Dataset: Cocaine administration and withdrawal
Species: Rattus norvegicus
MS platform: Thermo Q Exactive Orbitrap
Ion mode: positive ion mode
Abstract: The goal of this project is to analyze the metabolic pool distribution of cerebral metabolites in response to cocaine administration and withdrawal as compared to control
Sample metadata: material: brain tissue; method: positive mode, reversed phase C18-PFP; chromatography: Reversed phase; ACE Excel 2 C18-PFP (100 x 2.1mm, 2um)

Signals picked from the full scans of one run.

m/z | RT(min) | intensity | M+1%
312.2 | 5.33 | 4.1e4 | -
662.3 | 5.33 | 3.2e4 | -
303.3 | 5.33 | 3.1e4 | -
294.2 | 5.33 | 2.8e4 | -
260.1 | 5.33 | 2.7e4 | -
576.4 | 5.34 | 3.8e4 | -
504.9 | 5.34 | 3.4e4 | -
564.4 | 5.34 | 4.5e4 | -
532.3 | 5.34 | 3.4e4 | -
405.4 | 5.34 | 3.3e4 | -
542.4 | 5.35 | 4.6e4 | -
244.2 | 5.36 | 9.6e4 | -
245.2 | 5.36 | 9.3e4 | -
471.4 | 5.36 | 6.6e4 | -
497.1 | 5.36 | 5.9e4 | -
255.2 | 5.36 | 5.7e4 | -
237.0 | 5.36 | 5.5e4 | -
470.1 | 5.36 | 4.6e4 | -
253.2 | 5.36 | 4.3e4 | -
549.2 | 5.36 | 3.5e4 | -
500.3 | 5.36 | 3.2e4 | -
548.1 | 5.36 | 2.7e4 | -
535.2 | 5.36 | 9.3e4 | -
497.3 | 5.36 | 7.1e4 | -
501.3 | 5.36 | 6.2e4 | -
228.5 | 5.36 | 5.9e4 | -
537.3 | 5.36 | 5.8e4 | -
536.2 | 5.36 | 5.8e4 | -
464.3 | 5.36 | 5.4e4 | -
289.0 | 5.36 | 5.4e4 | -
550.2 | 5.36 | 4.6e4 | -
517.4 | 5.36 | 4.3e4 | -
246.2 | 5.36 | 3.2e4 | -
268.7 | 5.36 | 3.1e4 | -
551.2 | 5.36 | 2.8e4 | -
439.4 | 5.37 | 3.4e4 | -
596.8 | 5.37 | 2.6e4 | -
661.4 | 5.38 | 3.5e4 | -
541.4 | 5.38 | 3.4e4 | -
459.5 | 5.38 | 2.6e4 | -
195.2 | 5.39 | 4.0e4 | -
374.3 | 5.39 | 2.8e4 | -
663.5 | 5.39 | 3.8e4 | -
173.1 | 5.39 | 2.9e4 | -
494.3 | 5.40 | 9.2e4 | 43
663.3 | 5.40 | 4.1e4 | -
684.5 | 5.40 | 3.5e4 | 58
234.1 | 5.40 | 3.3e4 | -
922.5 | 5.40 | 3.1e4 | -
577.4 | 5.40 | 3.0e4 | -
307.3 | 5.40 | 2.6e4 | -
167.1 | 5.41 | 9.2e4 | -
679.9 | 5.41 | 7.8e4 | 44
185.3 | 5.41 | 7.0e4 | -
714.3 | 5.41 | 5.0e4 | -
690.1 | 5.41 | 3.9e4 | -
674.5 | 5.41 | 3.9e4 | 40
323.3 | 5.41 | 3.6e4 | -
766.5 | 5.41 | 3.3e4 | 73
718.5 | 5.41 | 2.9e4 | -
630.4 | 5.41 | 2.9e4 | 62
474.3 | 5.41 | 2.9e4 | -
576.0 | 5.41 | 2.8e4 | -
287.3 | 5.41 | 2.6e4 | -
318.2 | 5.41 | 6.4e4 | -
874.5 | 5.41 | 6.0e4 | -
591.4 | 5.41 | 5.3e4 | -
640.4 | 5.41 | 4.1e4 | -
268.3 | 5.41 | 3.0e4 | -
635.4 | 5.41 | 3.0e4 | -
321.3 | 5.41 | 2.9e4 | -
678.5 | 5.42 | 4.2e4 | -
722.4 | 5.42 | 4.2e4 | 55
639.4 | 5.42 | 4.0e4 | -
498.4 | 5.42 | 3.6e4 | -
586.4 | 5.42 | 3.5e4 | -
590.4 | 5.43 | 6.5e4 | -
634.4 | 5.43 | 6.1e4 | 54
414.3 | 5.43 | 5.5e4 | -
544.4 | 5.43 | 5.0e4 | 56
415.4 | 5.43 | 4.9e4 | -
459.4 | 5.43 | 4.9e4 | -
680.3 | 5.43 | 4.7e4 | -
679.4 | 5.43 | 4.4e4 | -
454.4 | 5.43 | 4.2e4 | -
683.4 | 5.43 | 2.8e4 | -
326.3 | 5.43 | 2.6e4 | -
520.4 | 5.44 | 1.2e5 | -
546.4 | 5.44 | 9.0e4 | 50
458.3 | 5.44 | 7.3e4 | -
463.5 | 5.44 | 6.5e4 | -
551.5 | 5.44 | 5.9e4 | -
419.5 | 5.44 | 4.8e4 | -
508.4 | 5.44 | 4.6e4 | 47
596.5 | 5.44 | 3.2e4 | -
410.3 | 5.44 | 2.9e4 | -
664.4 | 5.44 | 2.6e4 | -
399.4 | 5.44 | 8.7e4 | 39
478.4 | 5.44 | 7.9e4 | 45
621.5 | 5.44 | 4.2e4 | -
636.4 | 5.44 | 3.9e4 | -
563.4 | 5.44 | 3.7e4 | -
589.6 | 5.44 | 3.7e4 | -
550.4 | 5.44 | 3.4e4 | -
531.5 | 5.44 | 3.0e4 | -
291.1 | 5.44 | 2.8e4 | -
612.3 | 5.44 | 2.7e4 | -
566.3 | 5.45 | 6.2e4 | -
290.1 | 5.45 | 5.0e4 | -
620.4 | 5.45 | 4.5e4 | -
273.1 | 5.45 | 4.3e4 | -
536.5 | 5.45 | 4.3e4 | -
543.5 | 5.45 | 3.2e4 | -
610.5 | 5.45 | 2.6e4 | -
264.5 | 5.46 | 1.0e5 | -
282.1 | 5.46 | 8.1e4 | -
607.3 | 5.46 | 7.7e4 | -
606.3 | 5.46 | 6.2e4 | -
569.2 | 5.46 | 5.7e4 | -
469.5 | 5.46 | 5.1e4 | 47
573.5 | 5.46 | 3.8e4 | -
575.5 | 5.46 | 2.6e4 | -
272.4 | 5.46 | 1.0e5 | -
605.5 | 5.46 | 9.0e4 | -
280.2 | 5.46 | 8.9e4 | -
283.1 | 5.46 | 4.7e4 | -
622.3 | 5.46 | 3.6e4 | -
516.2 | 5.46 | 2.7e4 | -
96.1 | 5.47 | 9.7e4 | -
375.4 | 5.47 | 7.7e4 | -
570.3 | 5.47 | 5.3e4 | -
376.3 | 5.47 | 3.9e4 | -
353.3 | 5.47 | 2.8e4 | -
438.3 | 5.47 | 2.8e4 | -
443.4 | 5.48 | 3.8e4 | -
514.3 | 5.48 | 2.6e4 | -
145.2 | 5.49 | 8.3e4 | -
288.4 | 5.49 | 4.5e4 | -
351.4 | 5.50 | 7.6e4 | 24
642.3 | 5.50 | 5.5e4 | 64
330.1 | 5.50 | 5.3e4 | -
345.5 | 5.50 | 4.9e4 | -
333.1 | 5.50 | 4.0e4 | -
482.3 | 5.50 | 3.8e4 | -
166.2 | 5.50 | 3.6e4 | -
385.4 | 5.50 | 3.4e4 | -
604.4 | 5.50 | 3.2e4 | -
647.6 | 5.50 | 2.9e4 | -
202.1 | 5.50 | 2.8e4 | -
424.4 | 5.50 | 2.7e4 | -
85.2 | 5.50 | 2.6e4 | -
924.6 | 5.50 | 2.6e4 | -
425.4 | 5.51 | 4.1e4 | -
420.3 | 5.51 | 3.8e4 | -
496.4 | 5.51 | 1.1e5 | 42
332.1 | 5.51 | 8.5e4 | -
256.9 | 5.51 | 4.0e4 | -
292.2 | 5.52 | 2.7e4 | -
336.3 | 5.52 | 2.7e4 | -
379.3 | 5.53 | 5.0e4 | -
907.9 | 5.53 | 3.9e4 | -
329.4 | 5.53 | 3.6e4 | -
380.3 | 5.53 | 3.1e4 | -
318.4 | 5.53 | 5.5e4 | -
315.1 | 5.53 | 4.9e4 | -
357.2 | 5.53 | 3.6e4 | -
602.4 | 5.53 | 3.2e4 | -
313.3 | 5.53 | 3.2e4 | -
855.9 | 5.53 | 3.0e4 | -
685.3 | 5.53 | 2.8e4 | 54
692.5 | 5.53 | 2.7e4 | -
308.5 | 5.54 | 9.6e4 | -
502.4 | 5.54 | 9.5e4 | 34
316.3 | 5.54 | 9.1e4 | -
325.3 | 5.54 | 8.7e4 | -
677.9 | 5.54 | 7.2e4 | -
679.3 | 5.54 | 5.9e4 | -
680.3 | 5.54 | 5.6e4 | 64
641.4 | 5.54 | 5.4e4 | -
95.6 | 5.54 | 4.8e4 | -
693.2 | 5.54 | 4.5e4 | 68
583.6 | 5.54 | 4.4e4 | -
288.6 | 5.54 | 4.3e4 | -
544.4 | 5.54 | 3.9e4 | -
615.5 | 5.54 | 3.8e4 | 49
359.3 | 5.54 | 3.6e4 | -
847.6 | 5.54 | 3.4e4 | -
303.3 | 5.54 | 3.3e4 | -
709.4 | 5.54 | 3.1e4 | -
270.4 | 5.54 | 2.7e4 | -
300.5 | 5.55 | 9.9e4 | -
320.3 | 5.55 | 8.4e4 | -
309.3 | 5.55 | 4.7e4 | -
658.4 | 5.55 | 2.8e4 | 62
355.3 | 5.56 | 4.1e4 | -
422.3 | 5.56 | 4.4e4 | -
301.2 | 5.57 | 4.7e4 | 34
296.3 | 5.57 | 4.7e4 | -
335.3 | 5.57 | 4.5e4 | -
690.1 | 5.57 | 2.6e4 | 51
